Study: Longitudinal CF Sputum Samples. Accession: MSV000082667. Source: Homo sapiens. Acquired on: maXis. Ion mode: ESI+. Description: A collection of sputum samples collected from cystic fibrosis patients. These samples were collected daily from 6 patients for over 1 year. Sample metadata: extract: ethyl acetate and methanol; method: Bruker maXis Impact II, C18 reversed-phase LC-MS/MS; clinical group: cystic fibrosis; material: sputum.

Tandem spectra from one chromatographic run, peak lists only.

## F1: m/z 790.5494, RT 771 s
#m/e, norm. int. %
184.074, 100
605.549, 36
790.541, 35
735.528, 34
185.074, 14
606.550, 12
733.506, 10
607.553, 10
441.238, 9
603.534, 9
611.548, 9
589.562, 9
734.519, 9
788.615, 8
736.540, 7
164.009, 7
788.519, 7
307.296, 6

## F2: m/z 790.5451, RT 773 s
#m/e, norm. int. %
184.073, 100
735.527, 39
605.546, 33
733.509, 26
146.981, 19
788.617, 17
185.076, 16
606.550, 15
603.531, 11
788.533, 10
649.517, 6
124.999, 6
734.514, 6
164.010, 6
747.509, 5
339.282, 5
295.114, 5
589.552, 5

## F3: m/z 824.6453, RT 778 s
#m/e, norm. int. %
184.073, 100
824.646, 16
146.982, 11
185.071, 8
763.561, 7
822.632, 6
821.609, 5
820.607, 5
764.565, 5
765.573, 5
619.601, 4
641.593, 3
822.529, 3
768.585, 3
685.623, 3
761.555, 3
86.096, 3
184.121, 3

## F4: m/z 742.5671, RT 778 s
#m/e, norm. int. %
184.073, 100
605.557, 20
683.495, 19
684.497, 15
537.534, 11
740.545, 11
604.540, 10
599.496, 10
385.182, 10
697.476, 8
123.077, 7
559.496, 6
603.539, 6
233.041, 6
739.425, 6
742.570, 6
255.120, 6
146.981, 5

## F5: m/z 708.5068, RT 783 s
#m/e, norm. int. %
607.385, 100
663.447, 72
551.324, 72
495.261, 46
608.389, 41
664.453, 35
552.328, 34
184.072, 24
496.265, 16
665.455, 11
497.271, 9
207.106, 8
609.398, 8
440.207, 6
553.338, 6
139.080, 6
335.179, 5
708.508, 5

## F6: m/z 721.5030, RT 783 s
#m/e, norm. int. %
184.072, 100
685.430, 42
495.256, 12
542.480, 12
577.516, 11
185.078, 11
164.007, 10
607.385, 8
551.325, 6
608.379, 6
435.305, 6
496.264, 6
552.327, 5
663.461, 5
578.508, 5
478.334, 4
679.451, 4
251.123, 4

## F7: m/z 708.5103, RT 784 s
#m/e, norm. int. %
551.327, 100
607.388, 95
663.453, 67
495.264, 63
608.390, 43
552.329, 33
664.454, 33
496.265, 25
184.075, 15
665.457, 7
495.336, 6
609.402, 6
553.342, 5
439.202, 4
440.211, 4
497.278, 4
163.073, 3
325.155, 3

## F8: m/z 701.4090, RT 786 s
#m/e, norm. int. %
184.072, 100
701.408, 30
685.433, 24
686.434, 15
339.289, 10
337.270, 8
364.252, 6
181.078, 6
340.293, 6
95.088, 4
185.073, 4
381.185, 3
280.265, 3
210.082, 3
371.159, 3
239.133, 3
115.080, 2
321.181, 2

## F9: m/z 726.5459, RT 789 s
#m/e, norm. int. %
685.432, 100
686.436, 51
337.273, 16
687.443, 10
339.288, 9
542.487, 6
681.481, 4
666.480, 4
607.391, 3
307.295, 3
703.443, 3
667.490, 3
726.543, 2
390.274, 2
392.289, 2
338.278, 2
363.286, 2
543.491, 2

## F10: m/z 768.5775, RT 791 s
#m/e, norm. int. %
184.072, 100
768.583, 17
709.512, 16
710.516, 9
563.538, 7
627.534, 6
164.008, 5
628.532, 5
146.980, 4
711.526, 4
605.546, 3
629.548, 2
766.552, 2
707.492, 2
725.505, 2
564.543, 2
185.075, 2
120.965, 2

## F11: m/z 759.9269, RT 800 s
#m/e, norm. int. %
184.072, 100
366.139, 21
339.291, 12
617.576, 11
274.095, 11
204.087, 11
577.515, 11
520.504, 9
615.562, 8
367.137, 8
292.102, 8
337.267, 8
138.056, 7
185.078, 6
340.297, 6
168.067, 5
186.080, 4
365.301, 4

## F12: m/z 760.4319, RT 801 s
#m/e, norm. int. %
184.073, 100
577.513, 23
520.509, 18
274.091, 17
366.140, 16
204.088, 15
617.583, 13
138.055, 10
185.079, 8
168.068, 8
758.594, 8
292.101, 7
339.289, 7
502.495, 6
186.077, 6
615.562, 5
521.505, 5
256.086, 5

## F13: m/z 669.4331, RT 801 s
#m/e, norm. int. %
138.054, 100
204.085, 56
630.615, 41
264.263, 39
168.066, 37
366.141, 30
631.606, 14
186.073, 13
612.609, 11
601.613, 11
139.053, 9
628.605, 9
366.257, 9
632.672, 9
468.791, 7
519.604, 7
663.013, 7
126.051, 7

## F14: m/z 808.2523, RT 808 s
#m/e, norm. int. %
184.072, 100
808.256, 38
361.273, 27
605.550, 25
606.554, 19
337.274, 15
669.620, 13
665.587, 13
376.265, 11
448.359, 11
806.600, 11
731.411, 11
783.365, 10
667.592, 10
721.735, 10
746.244, 10
389.303, 10
129.102, 10

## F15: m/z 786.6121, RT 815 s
#m/e, norm. int. %
605.547, 100
603.541, 28
604.532, 15
184.072, 15
136.076, 13
606.550, 12
420.056, 9
264.261, 8
437.184, 7
129.105, 7
630.379, 7
618.422, 7
651.107, 7
600.807, 7
699.958, 6
115.089, 6
207.081, 6
618.277, 6

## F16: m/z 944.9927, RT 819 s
#m/e, norm. int. %
944.984, 100
670.213, 25
136.071, 25
132.986, 21
661.970, 21
127.048, 20
741.780, 19
215.141, 18
427.719, 18
254.178, 18
673.451, 18
265.142, 17
774.253, 17
875.448, 17
693.312, 17
706.765, 17
806.394, 16
414.425, 16
